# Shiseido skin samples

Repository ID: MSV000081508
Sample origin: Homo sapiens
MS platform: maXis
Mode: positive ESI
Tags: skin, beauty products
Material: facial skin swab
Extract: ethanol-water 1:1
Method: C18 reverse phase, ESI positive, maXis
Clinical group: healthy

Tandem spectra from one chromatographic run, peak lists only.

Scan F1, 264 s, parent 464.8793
(107.072 428)
(174.073 422)
(308.912 406)
(350.872 659)
(368.884 477)
(392.834 449)
(410.853 582)
(446.862 1000)
(447.240 425)
(462.850 508)

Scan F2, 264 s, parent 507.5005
(89.059 474)
(133.085 714)
(146.093 492)
(177.111 518)
(222.138 290)
(388.161 314)
(450.157 274)
(498.496 982)
(505.337 1000)
(507.502 890)

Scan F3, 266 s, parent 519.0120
(144.076 317)
(254.957 338)
(332.148 399)
(498.498 407)
(501.900 307)
(505.240 479)
(507.498 1000)
(516.490 500)
(517.271 384)
(517.316 314)

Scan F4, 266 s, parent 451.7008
(133.087 284)
(189.177 518)
(202.111 308)
(367.021 508)
(414.850 339)
(431.185 296)
(431.683 360)
(440.191 1000)
(440.698 382)
(449.261 315)

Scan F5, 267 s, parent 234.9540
(164.930 738)
(176.930 438)
(192.984 335)
(193.944 450)
(198.935 469)
(205.137 258)
(211.117 223)
(216.955 254)
(234.950 1000)

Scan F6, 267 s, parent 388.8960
(222.106 458)
(249.086 644)
(256.885 1000)
(292.908 739)
(314.854 614)
(328.926 455)
(350.860 470)
(352.871 883)
(370.878 587)
(372.881 477)

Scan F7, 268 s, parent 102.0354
(79.019 449)
(81.017 150)
(84.961 1000)
(88.024 699)
(97.031 131)
(100.035 32)

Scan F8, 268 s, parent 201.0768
(106.065 48)
(140.962 73)
(178.107 84)
(180.087 69)
(181.984 38)
(184.970 164)
(196.961 70)
(201.073 1000)

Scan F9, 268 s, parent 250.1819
(181.002 549)
(185.917 455)
(201.945 559)
(203.918 464)
(204.935 405)
(212.921 568)
(214.915 657)
(221.928 1000)
(230.931 640)
(235.084 446)

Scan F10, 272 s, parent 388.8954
(314.847 1000)
(334.900 582)
(335.859 535)
(336.876 918)
(352.872 858)
(354.871 646)
(368.882 543)
(370.894 711)
(386.891 677)
(387.237 681)

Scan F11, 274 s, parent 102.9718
(84.961 1000)
(90.023 132)
(90.527 218)

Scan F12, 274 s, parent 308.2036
(141.069 1000)
(231.890 245)
(249.948 279)
(251.082 279)
(251.906 305)
(267.913 282)
(275.912 342)
(299.908 292)
(306.164 463)
(306.256 272)

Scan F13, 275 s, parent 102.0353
(79.019 599)
(82.020 135)
(84.961 1000)
(88.025 765)
(97.030 539)
(100.033 361)

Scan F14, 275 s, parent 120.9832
(84.961 1000)
(102.972 486)
(120.985 345)

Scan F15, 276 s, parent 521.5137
(395.480 284)
(405.081 198)
(423.277 216)
(498.492 802)
(498.997 414)
(502.321 229)
(507.507 1000)
(516.509 377)
(518.182 279)
(519.327 425)

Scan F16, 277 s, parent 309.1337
(206.882 120)
(212.922 133)
(216.876 135)
(267.928 135)
(269.912 164)
(272.894 104)
(299.898 115)
(300.909 118)
(307.162 127)
(309.136 1000)

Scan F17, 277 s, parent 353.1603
(101.063 126)
(123.116 105)
(207.075 100)
(272.882 124)
(314.875 138)
(318.905 88)
(319.925 121)
(327.173 93)
(351.169 124)
(353.159 1000)

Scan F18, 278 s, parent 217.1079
(98.985 48)
(157.048 35)
(184.960 38)
(191.125 57)
(192.130 49)
(198.952 47)
(200.130 17)
(204.133 72)
(207.079 70)
(217.105 1000)

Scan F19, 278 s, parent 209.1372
(135.060 154)
(191.227 88)
(192.118 113)
(200.129 1000)
(200.771 220)
(200.945 308)
(209.134 934)

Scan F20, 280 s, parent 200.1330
(156.965 455)
(175.966 345)
(175.987 366)
(185.988 285)
(193.050 481)
(194.907 204)
(194.999 408)
(200.132 1000)

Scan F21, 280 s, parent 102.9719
(84.960 1000)
(88.023 290)
(89.027 228)
(102.971 220)

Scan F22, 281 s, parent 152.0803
(105.035 424)
(111.061 590)
(120.055 576)
(129.066 1000)
(150.074 448)

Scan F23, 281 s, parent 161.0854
(84.962 381)
(97.990 223)
(98.985 282)
(99.036 188)
(111.049 244)
(125.986 330)
(126.982 269)
(143.997 1000)
(152.077 284)
(157.034 228)

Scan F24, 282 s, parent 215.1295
(81.069 400)
(95.102 287)
(105.054 1000)
(134.998 274)
(154.076 291)
(166.011 400)
(193.947 291)
(194.948 396)
(196.910 365)
(202.963 435)

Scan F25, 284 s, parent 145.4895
(97.956 249)
(102.054 275)
(106.965 181)
(115.970 257)
(121.960 126)
(124.973 451)
(133.978 1000)
(135.968 68)

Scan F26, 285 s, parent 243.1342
(193.944 307)
(204.002 221)
(214.113 194)
(222.009 203)
(225.118 330)
(231.258 200)
(232.128 478)
(234.125 499)
(240.019 302)
(243.136 1000)

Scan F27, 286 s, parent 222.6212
(157.179 468)
(158.921 486)
(164.929 528)
(175.145 523)
(188.978 278)
(200.947 1000)
(206.984 310)
(209.959 454)
(214.113 750)
(215.017 343)

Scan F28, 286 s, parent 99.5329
(79.019 358)
(80.993 99)
(88.023 1000)
(89.901 59)
(90.972 38)
(97.027 398)

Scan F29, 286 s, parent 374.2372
(160.988 123)
(162.034 23)
(171.136 16)
(178.999 23)
(206.047 24)
(215.260 19)
(273.838 22)
(336.888 22)
(352.247 21)
(374.234 1000)

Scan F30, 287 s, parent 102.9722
(79.016 242)
(84.960 1000)
(88.024 382)
(97.027 345)
(102.972 310)

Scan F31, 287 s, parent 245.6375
(155.087 456)
(155.141 631)
(164.024 675)
(216.115 895)
(226.969 631)
(234.135 1000)
(236.124 675)
(241.946 614)
(244.079 465)
(244.123 851)

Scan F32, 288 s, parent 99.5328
(79.018 122)
(82.015 117)
(88.024 741)
(97.008 159)
(97.028 1000)

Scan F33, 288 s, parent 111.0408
(79.020 148)
(82.024 110)
(87.006 243)
(88.024 1000)
(92.982 102)
(97.028 124)
(99.012 168)
(100.023 140)
(108.018 131)
(111.038 148)

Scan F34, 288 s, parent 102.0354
(79.019 352)
(84.964 521)
(87.910 104)
(88.022 1000)
(91.119 42)
(97.028 894)

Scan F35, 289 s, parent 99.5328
(79.019 422)
(88.024 1000)
(90.022 157)
(97.028 295)

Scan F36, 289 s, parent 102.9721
(79.019 175)
(84.962 1000)
(88.021 347)
(91.020 243)
(97.027 255)
(102.971 185)

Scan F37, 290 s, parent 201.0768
(103.056 43)
(137.962 16)
(155.923 82)
(170.092 51)
(170.966 51)
(184.973 41)
(192.942 54)
(201.073 1000)

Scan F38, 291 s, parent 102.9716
(84.961 1000)
(86.994 72)
(88.028 172)
(90.019 158)
(97.033 228)
(102.969 306)

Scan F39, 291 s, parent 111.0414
(79.018 453)
(87.004 688)
(87.963 68)
(88.023 1000)
(91.029 521)
(97.030 883)
(99.013 786)
(100.033 713)
(101.032 292)

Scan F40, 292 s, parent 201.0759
(129.995 101)
(159.976 99)
(161.055 161)
(164.150 153)
(177.977 127)
(182.979 92)
(183.935 172)
(183.970 99)
(185.019 81)
(201.074 1000)

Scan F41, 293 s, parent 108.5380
(88.021 427)
(97.030 1000)
(100.030 463)
(105.015 362)

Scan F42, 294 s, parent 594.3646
(103.079 90)
(136.081 63)
(178.076 65)
(301.915 67)
(307.677 64)
(392.833 70)
(591.357 88)
(591.867 65)
(592.372 90)
(594.358 1000)

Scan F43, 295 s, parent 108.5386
(88.024 547)
(88.782 77)
(89.967 168)
(90.524 393)
(98.512 1000)
(98.575 25)
(98.629 55)
(99.532 109)
(100.035 156)
(108.541 215)

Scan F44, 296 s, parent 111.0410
(88.526 460)
(90.528 958)
(94.273 142)
(95.425 103)
(97.027 421)
(98.516 828)
(99.530 1000)
(108.535 383)

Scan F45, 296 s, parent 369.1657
(269.180 82)
(305.198 80)
(315.133 142)
(333.141 446)
(351.150 1000)
(351.265 79)
(352.151 207)
(353.150 111)
(353.194 69)
(369.166 711)

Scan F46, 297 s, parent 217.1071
(157.085 61)
(157.100 77)
(183.172 85)
(193.033 103)
(194.940 113)
(217.105 1000)

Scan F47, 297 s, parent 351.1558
(177.113 206)
(235.905 245)
(269.217 238)
(294.883 235)
(305.210 208)
(331.376 216)
(333.141 988)
(341.157 289)
(349.182 838)
(351.152 1000)

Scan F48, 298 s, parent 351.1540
(86.035 222)
(185.907 211)
(266.849 317)
(323.388 348)
(333.142 358)
(339.994 246)
(340.890 265)
(341.198 199)
(349.187 822)
(351.150 1000)

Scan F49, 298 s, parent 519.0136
(305.910 346)
(335.837 468)
(480.487 516)
(498.498 1000)
(499.503 401)
(507.501 984)
(510.001 497)
(510.505 385)
(516.502 577)
(517.315 337)

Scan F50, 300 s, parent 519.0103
(341.393 180)
(342.899 248)
(460.795 219)
(481.097 187)
(483.291 200)
(498.493 354)
(498.800 228)
(498.988 256)
(507.498 1000)
(507.988 239)

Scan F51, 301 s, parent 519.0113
(103.075 265)
(230.920 314)
(254.108 280)
(385.211 263)
(455.220 265)
(477.153 324)
(498.491 619)
(507.510 1000)
(508.002 462)
(517.312 545)

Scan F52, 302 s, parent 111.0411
(88.023 1000)
(92.951 99)
(96.963 272)
(97.028 218)
(99.011 32)
(100.033 197)
(100.921 58)

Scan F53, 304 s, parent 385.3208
(159.074 229)
(272.888 221)
(273.846 295)
(290.892 264)
(350.879 221)
(366.931 238)
(368.704 229)
(368.878 229)
(375.851 262)
(385.318 1000)

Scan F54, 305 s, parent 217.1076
(188.977 61)
(198.961 89)
(202.228 22)
(217.104 1000)

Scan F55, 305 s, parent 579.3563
(103.074 99)
(133.088 95)
(437.847 69)
(517.485 70)
(537.305 71)
(575.974 69)
(576.861 105)
(577.354 90)
(577.854 70)
(579.353 1000)

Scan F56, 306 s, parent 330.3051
(101.023 114)
(223.929 116)
(264.259 152)
(294.281 1000)
(295.280 362)
(309.902 123)
(311.661 150)
(312.291 204)
(312.932 275)
(328.354 126)

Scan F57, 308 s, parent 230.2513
(188.974 60)
(191.949 101)
(207.978 24)
(212.999 67)
(221.926 95)
(228.269 77)
(230.249 1000)

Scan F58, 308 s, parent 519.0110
(259.216 143)
(354.114 130)
(415.002 143)
(435.263 141)
(439.447 142)
(447.497 145)
(498.484 523)
(507.497 1000)
(508.012 146)
(508.993 146)

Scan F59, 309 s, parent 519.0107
(316.166 193)
(317.878 180)
(342.922 207)
(396.117 175)
(420.246 205)
(448.884 173)
(498.492 668)
(498.995 270)
(507.494 1000)
(516.510 175)

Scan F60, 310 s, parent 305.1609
(107.088 89)
(115.025 113)
(250.144 102)
(260.127 112)
(262.191 113)
(266.956 68)
(270.122 68)
(286.925 115)
(303.194 66)
(305.159 1000)

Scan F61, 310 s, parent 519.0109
(105.106 332)
(345.169 382)
(428.837 324)
(430.164 462)
(450.797 344)
(498.987 373)
(507.504 1000)
(516.504 413)
(517.279 402)
(517.317 485)

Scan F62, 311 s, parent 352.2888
(119.088 374)
(194.033 366)
(218.982 463)
(249.143 401)
(290.861 502)
(308.917 486)
(310.020 432)
(322.879 397)
(337.185 436)
(352.293 1000)

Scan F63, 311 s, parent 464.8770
(210.100 377)
(220.168 365)
(285.999 400)
(307.119 361)
(314.858 616)
(368.889 429)
(369.883 326)
(410.840 771)
(422.213 442)
(446.860 1000)

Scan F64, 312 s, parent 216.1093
(96.091 350)
(128.986 334)
(143.997 572)
(155.141 254)
(171.989 330)
(183.174 599)
(190.001 383)
(193.937 292)
(205.100 499)
(208.014 1000)

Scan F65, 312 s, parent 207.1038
(109.100 588)
(125.986 528)
(146.997 302)
(162.006 455)
(180.020 827)
(183.179 681)
(188.971 648)
(190.004 714)
(194.900 309)
(205.099 1000)

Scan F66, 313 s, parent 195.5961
(82.000 126)
(140.967 101)
(158.969 123)
(166.948 114)
(167.081 96)
(175.953 134)
(176.981 1000)
(184.960 92)
(185.102 143)
(190.005 181)

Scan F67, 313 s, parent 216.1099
(110.973 508)
(131.980 414)
(143.018 387)
(158.999 551)
(165.167 375)
(183.171 395)
(190.001 492)
(201.950 395)
(208.012 1000)
(213.106 570)

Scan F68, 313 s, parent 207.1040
(84.963 580)
(152.948 840)
(157.945 985)
(175.953 740)
(180.016 618)
(181.007 1000)
(183.175 870)
(188.973 916)
(195.104 908)
(196.095 878)

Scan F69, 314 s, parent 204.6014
(124.024 350)
(140.005 361)
(160.015 316)
(166.955 380)
(175.117 353)
(182.117 440)
(183.173 526)
(194.098 410)
(196.095 1000)
(201.200 335)

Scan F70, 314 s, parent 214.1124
(111.995 587)
(140.003 629)
(140.986 577)
(168.007 505)
(175.941 526)
(196.051 732)
(196.984 587)
(204.021 995)
(205.099 1000)
(205.142 521)

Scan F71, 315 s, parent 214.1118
(127.045 640)
(140.005 625)
(154.106 527)
(182.936 527)
(183.175 867)
(194.942 838)
(200.947 561)
(204.017 625)
(205.143 517)
(212.110 1000)

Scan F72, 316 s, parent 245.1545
(134.018 48)
(191.915 48)
(205.143 70)
(214.146 165)
(219.956 51)
(221.151 59)
(228.097 41)
(236.041 46)
(237.128 62)
(245.152 1000)

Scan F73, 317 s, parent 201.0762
(160.087 148)
(184.961 99)
(193.981 24)
(201.076 1000)

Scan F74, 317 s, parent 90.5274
(79.017 282)
(88.022 1000)

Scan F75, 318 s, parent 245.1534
(192.962 167)
(223.946 199)
(226.946 152)
(236.090 87)
(243.127 128)
(245.152 1000)

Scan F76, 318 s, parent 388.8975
(254.995 346)
(256.880 416)
(316.846 613)
(332.864 430)
(333.299 310)
(334.853 315)
(352.857 426)
(370.883 834)
(371.139 320)
(388.893 1000)

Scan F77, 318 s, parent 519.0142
(114.103 361)
(117.092 376)
(363.873 304)
(423.186 299)
(437.206 325)
(463.268 309)
(498.484 381)
(507.497 1000)
(508.243 356)
(517.262 333)

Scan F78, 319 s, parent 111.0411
(79.014 264)
(85.926 320)
(88.026 1000)
(97.040 931)

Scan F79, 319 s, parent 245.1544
(174.947 82)
(186.065 20)
(195.894 90)
(205.141 51)
(208.979 32)
(212.135 72)
(227.257 72)
(230.926 62)
(245.153 1000)

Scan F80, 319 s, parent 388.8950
(105.040 278)
(269.924 296)
(304.899 302)
(332.862 719)
(350.874 382)
(368.876 453)
(370.878 461)
(386.892 470)
(387.232 346)
(388.890 1000)

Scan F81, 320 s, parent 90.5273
(79.020 1000)
(81.523 329)
(88.023 661)
(88.525 280)

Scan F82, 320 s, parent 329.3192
(254.875 23)
(268.264 1000)
(269.267 204)
(327.344 38)
(329.316 681)

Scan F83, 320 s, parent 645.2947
(309.093 23)
(384.799 17)
(482.811 19)
(499.225 18)
(523.253 39)
(540.606 21)
(541.863 15)
(571.863 21)
(630.422 17)
(645.288 1000)

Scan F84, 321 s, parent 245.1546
(191.917 195)
(224.124 173)
(238.932 152)
(242.796 68)
(245.151 1000)

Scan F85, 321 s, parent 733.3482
(219.115 84)
(312.202 81)
(417.263 75)
(526.484 75)
(527.837 79)
(576.005 82)
(612.293 78)
(639.048 76)
(700.776 77)
(733.340 1000)

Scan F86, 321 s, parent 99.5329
(74.941 194)
(79.018 375)
(82.014 108)
(88.024 603)
(88.048 203)
(91.028 142)
(92.029 49)
(97.030 1000)
(98.009 35)

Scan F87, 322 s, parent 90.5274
(79.018 299)
(88.024 1000)
(88.526 360)

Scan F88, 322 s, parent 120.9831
(84.959 795)
(85.965 156)
(102.971 761)
(120.981 1000)

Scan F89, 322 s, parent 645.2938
(103.094 130)
(322.171 126)
(324.885 122)
(424.416 134)
(427.338 125)
(535.807 136)
(586.413 132)
(601.361 126)
(627.754 149)
(645.286 1000)

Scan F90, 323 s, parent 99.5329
(79.018 513)
(80.019 161)
(80.995 119)
(87.972 167)
(88.023 1000)
(91.028 185)
(91.994 55)
(97.010 103)
(97.029 663)

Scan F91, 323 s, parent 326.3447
(97.103 24)
(131.107 30)
(146.918 24)
(201.946 24)
(240.933 23)
(247.087 21)
(268.268 21)
(281.098 23)
(324.332 26)
(326.343 1000)

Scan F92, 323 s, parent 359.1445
(136.920 122)
(172.946 154)
(190.952 333)
(208.966 128)
(305.105 103)
(323.117 114)
(341.130 911)
(342.142 96)
(343.135 86)
(359.141 1000)

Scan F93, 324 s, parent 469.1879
(228.898 91)
(314.840 78)
(329.199 77)
(329.901 103)
(337.111 110)
(344.115 70)
(382.164 73)
(430.850 81)
(467.244 101)
(469.185 1000)

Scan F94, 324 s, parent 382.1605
(136.920 285)
(172.943 192)
(196.968 206)
(323.126 262)
(341.129 1000)
(359.138 463)
(360.147 190)
(364.156 247)
(377.145 533)
(382.161 392)

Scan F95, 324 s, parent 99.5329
(88.025 1000)
(90.527 597)
(97.027 54)

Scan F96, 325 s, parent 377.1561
(190.952 218)
(208.962 96)
(323.120 131)
(338.891 91)
(341.128 1000)
(342.133 209)
(359.143 689)
(360.142 147)
(361.144 126)
(377.155 423)

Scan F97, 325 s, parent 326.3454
(85.101 24)
(145.051 19)
(153.168 8)
(189.078 15)
(268.259 36)
(292.821 16)
(294.852 13)
(308.903 15)
(326.343 1000)

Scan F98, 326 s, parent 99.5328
(79.018 506)
(88.024 1000)
(97.024 523)

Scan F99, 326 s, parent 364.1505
(127.149 183)
(172.941 123)
(190.955 401)
(208.965 115)
(227.060 139)
(270.903 137)
(287.164 120)
(341.130 451)
(345.068 131)
(359.142 1000)

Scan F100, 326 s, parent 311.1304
(111.083 531)
(205.895 667)
(216.928 562)
(255.884 512)
(262.929 692)
(268.260 1000)
(268.834 605)
(289.061 587)
(295.163 679)
(301.911 778)

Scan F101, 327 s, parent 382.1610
(233.068 287)
(305.113 365)
(323.116 305)
(341.134 1000)
(359.137 642)
(359.161 354)
(360.142 517)
(369.946 285)
(380.276 430)
(382.166 401)

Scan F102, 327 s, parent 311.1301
(109.101 163)
(232.017 125)
(235.902 187)
(261.921 218)
(268.268 301)
(269.935 275)
(273.889 297)
(291.890 215)
(300.913 127)
(311.129 1000)

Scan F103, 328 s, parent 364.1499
(125.063 441)
(190.952 453)
(270.908 432)
(287.194 385)
(317.968 390)
(323.118 538)
(326.920 415)
(341.127 746)
(344.158 407)
(359.139 1000)

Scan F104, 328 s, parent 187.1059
(116.000 748)
(134.947 1000)
(152.953 798)
(183.181 687)

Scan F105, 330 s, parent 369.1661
(81.082 116)
(268.269 294)
(320.075 122)
(333.140 343)
(334.151 127)
(337.155 96)
(337.880 170)
(351.150 1000)
(352.158 280)
(359.887 168)

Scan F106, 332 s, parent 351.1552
(251.171 49)
(269.178 64)
(287.189 66)
(308.899 45)
(315.131 127)
(316.132 50)
(331.888 55)
(333.140 381)
(349.182 102)
(351.151 1000)

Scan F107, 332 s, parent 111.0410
(74.972 380)
(92.991 300)
(97.031 1000)
(98.973 476)
(104.924 315)

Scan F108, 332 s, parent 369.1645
(154.965 89)
(268.271 76)
(269.177 136)
(287.184 78)
(315.130 340)
(333.147 264)
(351.150 1000)
(352.156 295)
(367.280 77)
(369.161 754)

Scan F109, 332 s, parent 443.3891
(222.893 96)
(226.894 97)
(233.131 89)
(262.913 127)
(321.301 129)
(354.301 178)
(411.364 398)
(412.172 103)
(412.355 128)
(443.384 1000)

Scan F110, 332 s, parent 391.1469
(251.180 261)
(254.249 246)
(333.138 305)
(351.151 1000)
(352.149 392)
(361.693 224)
(374.171 403)
(380.189 241)
(388.892 586)
(391.149 792)

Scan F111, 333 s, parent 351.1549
(251.170 24)
(269.175 37)
(287.189 122)
(305.197 26)
(315.131 41)
(317.161 20)
(333.140 176)
(334.136 23)
(349.189 48)
(351.152 1000)

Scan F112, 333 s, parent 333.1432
(155.038 483)
(253.025 438)
(266.948 468)
(269.180 518)
(276.864 483)
(315.140 642)
(317.205 343)
(323.158 383)
(330.939 468)
(333.147 1000)

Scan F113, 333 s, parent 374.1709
(170.079 88)
(255.233 276)
(257.141 83)
(287.195 150)
(315.104 98)
(333.140 156)
(351.151 1000)
(352.148 116)
(355.145 95)
(369.167 268)

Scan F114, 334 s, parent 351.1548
(140.037 20)
(269.180 60)
(287.196 66)
(305.199 36)
(315.130 50)
(316.135 19)
(333.141 210)
(334.142 49)
(349.189 33)
(351.151 1000)

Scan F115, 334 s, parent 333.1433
(128.105 313)
(135.119 557)
(267.169 451)
(269.267 258)
(287.188 1000)
(288.196 253)
(292.901 327)
(299.275 249)
(312.933 396)
(331.300 267)

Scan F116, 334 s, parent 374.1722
(85.031 119)
(268.265 91)
(269.179 91)
(269.254 90)
(287.192 122)
(315.135 234)
(333.141 462)
(334.148 113)
(351.153 1000)
(372.220 94)

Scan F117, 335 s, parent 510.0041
(95.026 160)
(149.118 137)
(158.098 190)
(229.106 191)
(352.152 140)
(473.958 153)
(498.498 376)
(498.979 166)
(507.500 1000)
(508.001 297)

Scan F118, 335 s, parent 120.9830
(84.961 725)
(85.959 33)
(102.971 343)
(120.982 1000)
